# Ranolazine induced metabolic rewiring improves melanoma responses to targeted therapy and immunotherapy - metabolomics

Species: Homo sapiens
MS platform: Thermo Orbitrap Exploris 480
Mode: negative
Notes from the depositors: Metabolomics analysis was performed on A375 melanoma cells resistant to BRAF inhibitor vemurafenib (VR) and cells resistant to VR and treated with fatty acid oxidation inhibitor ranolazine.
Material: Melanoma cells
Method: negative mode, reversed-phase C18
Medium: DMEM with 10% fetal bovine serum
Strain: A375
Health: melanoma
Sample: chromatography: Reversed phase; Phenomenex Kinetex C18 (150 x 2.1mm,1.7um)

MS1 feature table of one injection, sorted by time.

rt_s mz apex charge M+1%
152 89.723 1.1e5 - -
152 437.291 1.1e5 - -
152 873.540 8.8e4 - -
152 273.098 8.4e4 - -
152 299.149 8.3e4 - -
152 472.258 7.0e4 - -
152 229.108 7.0e4 - -
152 390.330 6.9e4 - -
152 393.286 6.7e4 - -
152 357.246 6.6e4 - -
152 344.271 6.2e4 - -
152 82.954 5.5e4 - -
153 240.059 7.7e5 - -
153 224.028 3.4e5 - -
153 507.122 2.7e5 - -
153 524.112 1.7e5 - -
153 534.354 1.6e5 - -
153 352.202 1.1e5 - -
153 443.260 1.3e5 - -
153 149.010 1.2e5 - -
153 92.725 8.0e4 - -
153 259.119 6.6e4 - -
153 243.160 6.5e4 - -
153 495.318 6.2e4 - -
153 93.001 6.2e4 - -
153 325.275 6.1e4 - -
153 401.164 6.1e5 1 16
153 313.275 5.4e5 - -
153 587.339 5.1e5 1 40
153 441.263 3.5e5 - -
153 585.528 2.1e5 1 41
153 569.329 1.4e5 - -
153 219.175 1.3e5 - -
153 122.976 1.3e5 - -
153 521.387 8.7e4 - -
153 327.254 8.6e4 - -
153 612.385 8.6e4 - -
153 566.351 8.3e4 - -
153 90.315 8.1e4 - -
153 536.283 7.7e4 - -
153 309.244 7.6e4 - -
153 257.103 7.2e4 - -
153 160.911 5.7e4 - -
153 445.247 5.6e4 - -
153 242.176 5.4e4 - -
153 515.432 3.8e5 - -
153 613.560 2.1e5 - -
153 92.614 2.1e5 - -
153 461.203 1.7e5 - -
153 627.539 1.6e5 - -
153 615.360 1.3e5 - -
153 611.329 1.3e5 - -
153 398.258 1.3e5 - -
153 393.296 1.2e5 - -
153 557.479 9.2e4 - -
153 295.189 8.5e4 - -
153 915.522 8.0e4 - -
153 641.573 7.7e4 - -
153 116.035 7.2e4 - -
153 171.066 7.0e4 - -
153 127.040 7.0e4 - -
153 765.556 6.4e4 - -
154 543.482 6.7e5 1 40
154 771.518 6.0e5 1 56
154 285.244 2.0e5 - -
154 399.252 1.9e5 - -
154 233.103 9.7e4 - -
154 383.317 9.3e4 - -
154 845.518 9.1e4 - -
154 621.459 8.9e4 - -
154 281.249 8.3e4 - -
154 287.114 8.0e4 - -
154 315.145 6.4e4 - -
154 821.646 6.4e4 - -
154 409.262 6.0e4 - -
154 339.290 3.8e5 1 23
154 131.035 9.1e4 - -
154 231.087 7.0e4 - -
154 185.155 6.5e4 - -
154 779.571 6.2e4 - -
154 459.118 7.5e4 - -
154 323.259 6.0e4 - -
154 168.034 7.6e4 - -
155 187.098 1.5e5 - -
155 377.273 8.2e4 - -
155 113.024 6.5e4 - -
155 221.082 6.5e4 - -
155 385.100 5.6e5 1 21
155 106.041 4.1e5 - -
155 533.352 3.9e5 - -
155 368.266 3.5e5 - -
155 101.024 2.4e5 - -
155 669.298 1.7e5 - -
155 679.547 1.5e5 - -
155 132.900 1.4e5 - -
155 474.388 1.3e5 - -
155 327.076 1.3e5 - -
155 135.971 1.1e5 - -
155 326.078 1.1e5 - -
155 487.419 1.1e5 - -
